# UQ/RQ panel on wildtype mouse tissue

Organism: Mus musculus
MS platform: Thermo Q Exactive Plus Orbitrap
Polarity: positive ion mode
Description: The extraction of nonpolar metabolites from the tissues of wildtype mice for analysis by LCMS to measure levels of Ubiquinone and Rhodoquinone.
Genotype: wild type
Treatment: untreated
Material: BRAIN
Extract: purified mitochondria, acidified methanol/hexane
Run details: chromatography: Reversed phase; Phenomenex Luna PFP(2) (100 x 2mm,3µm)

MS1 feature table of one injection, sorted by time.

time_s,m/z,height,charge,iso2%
519,610.633,7.1e4,-,-
519,809.466,8.8e4,-,-
519,686.396,4.7e4,-,-
520,773.431,5.4e4,-,-
520,832.593,5.5e4,-,-
521,697.654,5.3e4,-,-
522,836.530,4.4e4,-,-
522,773.446,4.1e4,-,-
524,666.636,6.9e4,-,-
524,610.617,7.4e4,-,-
526,610.632,8.3e4,-,-
527,773.430,4.5e4,-,-
528,615.584,1.0e5,-,-
528,610.616,7.4e4,-,-
528,752.531,7.3e4,1,-
528,832.593,6.4e4,-,-
528,836.533,4.2e4,-,-
528,809.467,8.5e4,-,-
529,615.573,1.1e5,-,-
530,804.570,5.6e4,-,-
531,615.585,1.0e5,-,-
531,610.633,8.5e4,1,-
531,754.561,4.2e4,-,-
531,804.580,6.5e4,-,-
532,788.633,1.1e5,-,-
533,802.608,4.1e4,-,-
533,615.585,1.1e5,-,-
533,773.446,4.8e4,-,-
533,836.551,4.5e4,-,-
534,866.433,4.2e4,-,-
535,748.543,5.9e4,-,-
536,773.445,4.3e4,-,-
537,832.593,4.9e4,-,-
537,773.430,4.1e4,-,-
538,615.573,1.1e5,-,-
539,804.581,6.4e4,-,-
539,773.430,4.3e4,-,-
541,788.634,1.1e5,-,-
541,686.398,4.7e4,-,-
542,832.571,6.0e4,-,-
543,638.618,4.2e4,-,-
544,906.851,5.0e4,-,-
545,615.585,1.0e5,-,-
545,809.490,7.3e4,-,-
546,788.632,1.2e5,-,-
546,611.636,4.0e4,-,-
547,686.408,4.1e4,-,-
547,773.447,4.2e4,-,-
549,809.492,7.1e4,-,-
550,788.618,1.3e5,-,-
550,610.632,9.2e4,1,-
550,802.608,4.5e4,-,-
550,833.594,4.2e4,-,-
550,809.466,8.0e4,-,-
551,832.594,5.7e4,-,-
552,809.491,7.3e4,-,-
552,836.533,4.9e4,1,-
552,686.402,4.3e4,-,-
553,788.633,1.1e5,-,-
553,809.466,8.0e4,-,-
553,752.530,6.6e4,-,-
553,832.593,4.5e4,-,-
554,832.573,6.1e4,-,-
556,788.617,1.2e5,-,-
557,804.572,5.7e4,-,-
557,773.432,4.9e4,-,-
557,809.491,7.3e4,-,-
558,686.406,5.3e4,-,-
558,934.885,4.2e4,-,-
559,832.593,5.3e4,-,-
562,802.608,4.1e4,-,-
562,809.491,7.2e4,-,-
564,773.428,4.4e4,-,-
564,836.532,4.2e4,-,-
565,832.594,6.0e4,-,-
565,686.397,4.5e4,-,-
566,773.446,4.5e4,-,-
567,808.464,1.6e5,-,-
569,773.432,5.4e4,1,-
569,686.403,4.3e4,-,-
569,672.527,4.9e4,-,-
572,773.446,4.7e4,-,-
576,686.402,4.1e4,-,-
576,809.465,8.3e4,-,-
577,686.396,4.0e4,-,-
579,836.544,4.0e4,-,-
579,802.608,4.3e4,-,-
580,773.444,4.2e4,-,-
580,752.530,6.9e4,-,-
581,615.574,1.5e5,-,-
581,604.350,7.4e4,-,-
581,648.370,5.7e4,-,-
581,831.582,4.5e4,-,-
581,650.398,4.2e4,-,-
581,645.478,4.0e4,-,-
582,879.389,8.4e4,-,-
582,819.579,8.2e4,-,-
582,606.365,6.1e4,1,-
582,880.378,6.0e4,-,-
582,686.404,4.9e4,-,-
582,694.415,4.7e4,1,-
582,692.400,4.5e4,-,-
582,629.314,6.0e4,-,-
582,745.425,4.1e4,-,-
582,657.366,1.3e5,1,-
582,701.397,8.4e4,1,-
582,889.413,8.2e4,-,-
582,723.511,5.3e4,-,-
582,985.631,7.9e4,1,-
582,838.634,1.4e5,-,-
582,903.521,6.7e4,-,-
582,884.427,1.1e5,-,-
582,952.769,9.8e4,-,-
582,980.370,1.5e5,-,-
582,722.505,1.2e5,-,-
582,884.749,8.5e4,-,-
582,823.597,8.2e4,-,-
582,827.459,7.7e4,-,-
582,950.755,6.5e4,-,-
582,858.735,5.9e4,-,-
582,761.819,4.6e4,-,-
583,839.920,1.2e5,-,-
583,906.439,1.1e5,-,-
583,852.950,9.8e4,-,-
583,761.302,7.0e4,-,-
583,780.984,6.1e4,-,-
583,923.478,5.9e4,-,-
583,816.022,1.4e5,-,-
583,872.969,6.5e4,-,-
583,888.451,6.2e4,-,-
583,775.014,5.8e4,-,-
583,795.574,1.0e5,-,-
583,838.952,9.3e4,2,-
583,979.392,6.3e4,-,-
583,738.500,5.9e4,1,-
583,820.930,1.5e5,-,-
583,833.943,1.4e5,-,-
583,808.005,1.3e5,-,-
583,814.040,1.3e5,-,-
583,760.298,1.2e5,-,-
583,875.729,8.1e4,-,-
583,824.591,8.0e4,-,-
583,953.773,6.7e4,-,-
583,620.431,5.7e4,-,-
583,887.460,1.5e5,-,-
583,825.964,1.1e5,-,-
583,908.444,1.1e5,-,-
583,996.385,1.0e5,1,-
583,822.959,9.6e4,-,-
583,846.971,8.6e4,-,-
583,717.558,7.0e4,-,-
583,669.414,6.2e4,-,-
583,724.529,5.8e4,-,-
583,800.514,1.5e5,2,-
583,827.466,1.2e5,-,-
583,899.493,1.2e5,-,-
583,933.454,1.2e5,-,-
583,788.026,9.5e4,-,-
583,831.986,8.6e4,-,-
583,904.464,8.3e4,-,-
583,986.398,8.2e4,-,-
583,995.403,7.3e4,-,-
583,698.435,5.4e4,-,-
583,947.572,1.6e5,-,-
583,969.360,1.5e5,-,-
583,800.027,1.3e5,-,-
583,775.021,1.2e5,-,-
583,909.442,1.2e5,-,-
583,903.477,1.1e5,-,-
583,858.974,1.1e5,-,-
583,900.473,1.1e5,-,-
583,877.965,9.0e4,-,-
583,909.927,7.9e4,-,-
583,699.533,5.1e4,-,-
583,884.448,1.4e5,-,-
583,867.986,1.2e5,1,-
583,924.458,1.0e5,-,-
583,903.506,9.3e4,-,-
583,921.931,8.8e4,-,-
583,972.384,7.4e4,-,-
584,889.448,1.5e5,-,-
584,836.957,1.4e5,-,-
584,779.013,1.1e5,-,-
584,872.973,1.0e5,-,-
584,903.943,7.9e4,-,-
584,914.445,7.8e4,-,-
584,930.450,7.8e4,-,-
584,901.930,7.5e4,-,-
584,875.983,7.0e4,-,-
584,768.016,6.4e4,-,-
584,673.865,4.0e4,-,-
584,822.594,1.5e5,-,-
584,890.446,1.5e5,-,-
584,840.977,1.3e5,-,-
584,863.983,1.3e5,-,-
584,814.023,1.2e5,-,-
584,811.014,1.2e5,-,-
584,745.566,1.2e5,-,-
584,803.019,1.1e5,-,-
584,908.430,1.0e5,2,-
584,787.013,8.8e4,-,-
584,929.433,8.0e4,-,-
584,916.442,1.6e5,1,-
584,854.977,1.5e5,-,-
584,800.039,1.4e5,-,-
584,833.460,1.3e5,-,-
584,936.427,1.3e5,-,-
584,954.383,1.2e5,-,-
584,656.570,1.1e5,-,-
584,940.438,1.1e5,-,-
584,911.486,1.0e5,-,-
584,939.445,1.0e5,-,-
584,981.390,9.7e4,-,-
584,824.983,9.1e4,-,-
584,835.968,9.0e4,-,-
584,719.551,8.7e4,-,-
584,895.945,8.5e4,-,-
584,883.976,7.7e4,-,-
584,930.937,7.1e4,-,-
584,961.379,6.6e4,-,-
584,869.965,1.5e5,-,-
584,866.977,1.5e5,-,-
584,845.983,1.3e5,-,-
584,876.972,1.1e5,2,-
584,907.446,9.8e4,2,-
584,770.016,7.5e4,-,-
584,832.993,1.4e5,-,-
584,785.598,1.3e5,-,-
584,810.025,1.3e5,-,-
584,875.975,1.1e5,-,-
584,900.461,1.0e5,-,-
584,639.570,1.0e5,-,-
584,825.978,9.9e4,-,-
584,929.941,7.0e4,-,-
584,769.021,6.2e4,-,-
584,878.477,1.5e5,-,-
584,937.418,1.4e5,-,-
584,716.555,1.3e5,-,-
584,862.974,1.1e5,-,-
584,831.995,1.0e5,-,-
584,881.975,9.5e4,-,-
584,873.976,9.4e4,-,-
584,917.453,8.9e4,-,-
584,946.547,8.6e4,-,-
584,925.460,8.3e4,-,-
584,902.938,7.8e4,-,-
584,827.019,1.5e5,-,-
584,816.991,1.5e5,-,-
584,902.509,1.5e5,-,-
584,944.476,1.4e5,1,-
584,892.965,1.4e5,-,-
584,833.970,1.3e5,-,-
584,851.974,1.3e5,-,-
584,861.971,1.2e5,-,-
584,942.451,1.1e5,1,-
584,940.451,1.1e5,-,-
584,878.967,1.0e5,2,-
584,874.979,1.0e5,-,-
584,919.462,9.7e4,-,-
584,734.842,7.5e4,-,-
584,627.202,1.5e5,1,-
584,948.553,1.4e5,-,-
584,938.434,1.3e5,-,-
584,850.983,1.3e5,-,-
584,836.972,1.2e5,-,-
584,705.560,1.2e5,-,-
584,600.504,9.9e4,-,-
584,816.009,9.7e4,-,-
584,926.458,8.6e4,-,-
584,980.391,8.2e4,-,-
584,774.033,8.1e4,-,-
584,695.501,4.9e4,-,-
584,891.480,1.6e5,-,-
584,835.466,1.3e5,-,-
584,853.971,1.3e5,-,-
584,780.972,1.3e5,-,-
584,812.014,1.2e5,-,-
584,889.460,1.2e5,-,-
584,782.025,1.2e5,-,-
584,846.978,1.2e5,-,-
584,626.202,1.2e5,-,-
584,800.024,1.1e5,-,-
584,879.974,1.1e5,-,-
584,880.975,1.0e5,-,-
584,759.424,5.1e4,-,-
585,916.453,1.3e5,-,-
585,860.977,1.2e5,-,-
585,909.465,9.4e4,-,-
585,619.187,8.3e4,1,-
585,818.562,8.1e4,-,-
585,636.356,6.8e4,-,-
585,932.478,9.8e4,-,-
585,841.429,9.7e4,-,-
585,840.987,7.2e4,-,-
585,652.411,4.5e4,-,-
585,928.762,5.6e4,-,-
585,621.205,4.9e4,-,-
585,806.007,7.3e4,-,-
585,780.983,6.3e4,-,-
585,930.470,6.0e4,-,-
585,722.389,4.2e4,-,-
585,771.512,1.3e5,-,-
585,803.467,9.9e4,-,-
585,734.779,8.0e4,-,-
585,820.582,7.6e4,-,-
585,818.021,5.9e4,-,-
586,856.975,7.3e4,-,-
586,830.473,6.6e4,-,-
586,784.998,5.7e4,-,-
586,706.396,8.3e4,-,-
586,795.564,5.9e4,-,-
586,858.733,5.6e4,-,-
586,662.392,4.7e4,-,-
586,667.362,4.7e4,-,-
586,932.491,9.1e4,-,-
586,901.501,8.7e4,-,-
586,719.562,7.4e4,-,-
586,678.373,4.6e4,-,-
586,692.384,4.6e4,-,-
586,690.394,4.6e4,-,-
586,864.495,1.5e5,-,-
586,721.574,1.1e5,-,-
586,872.473,7.7e4,-,-
586,870.471,6.7e4,-,-
586,637.355,4.4e4,-,-
586,608.512,1.6e5,-,-
586,828.501,1.3e5,-,-
586,761.301,9.2e4,-,-
586,930.480,6.8e4,-,-
586,638.366,5.8e4,-,-
586,779.577,9.4e4,-,-
586,824.458,7.0e4,-,-
586,622.374,6.3e4,-,-
586,817.701,6.0e4,-,-
586,855.997,5.7e4,-,-
586,854.484,1.5e5,-,-
586,794.569,1.4e5,-,-
586,906.484,5.6e4,-,-
586,814.536,1.1e5,-,-
586,636.345,1.0e5,-,-
586,842.429,5.4e4,-,-
587,860.526,1.3e5,-,-
587,923.496,4.8e4,-,-
587,898.484,7.8e4,-,-
587,929.449,6.7e4,-,-
587,842.568,6.3e4,-,-
587,918.469,5.5e4,-,-
587,933.485,4.4e4,-,-
587,821.585,6.1e4,-,-
587,654.548,4.6e4,-,-
587,760.809,1.1e5,-,-
587,862.536,8.2e4,-,-
587,805.570,7.1e4,-,-
587,884.554,1.5e5,-,-
587,883.537,9.7e4,-,-
587,805.430,1.6e5,-,-
587,931.475,9.8e4,-,-
587,818.564,6.7e4,-,-
587,883.522,1.0e5,-,-
587,909.533,6.1e4,-,-
587,900.519,6.9e4,-,-
588,941.467,6.5e4,-,-
588,913.453,5.3e4,-,-
588,803.452,5.2e4,-,-
588,606.376,4.8e4,-,-
588,841.414,1.1e5,-,-
588,868.460,7.2e4,-,-
588,930.464,5.0e4,-,-
588,760.295,1.3e5,-,-
588,897.484,8.4e4,-,-
588,943.488,8.3e4,-,-
588,844.440,8.1e4,-,-
588,855.479,7.3e4,-,-
588,932.485,6.6e4,-,-
588,826.475,6.5e4,-,-
588,842.417,8.9e4,-,-
588,877.554,5.9e4,-,-
588,907.510,5.8e4,-,-
588,829.503,5.2e4,-,-
588,801.673,4.5e4,-,-
588,935.457,4.4e4,-,-
588,857.427,9.7e4,-,-
588,861.530,6.3e4,-,-
588,937.460,4.2e4,-,-
588,916.460,9.5e4,-,-
588,823.454,6.2e4,-,-
588,833.436,4.2e4,-,-
589,901.522,8.3e4,-,-
589,842.567,7.1e4,-,-
589,891.635,6.9e4,-,-
589,827.491,5.7e4,-,-
589,849.475,5.4e4,-,-
589,799.554,4.3e4,-,-
589,899.482,4.6e4,-,-
589,857.403,1.0e5,-,-
589,842.587,8.0e4,-,-
589,900.525,7.7e4,-,-
589,841.423,1.3e5,-,-
589,830.431,7.2e4,-,-
589,927.440,5.3e4,-,-
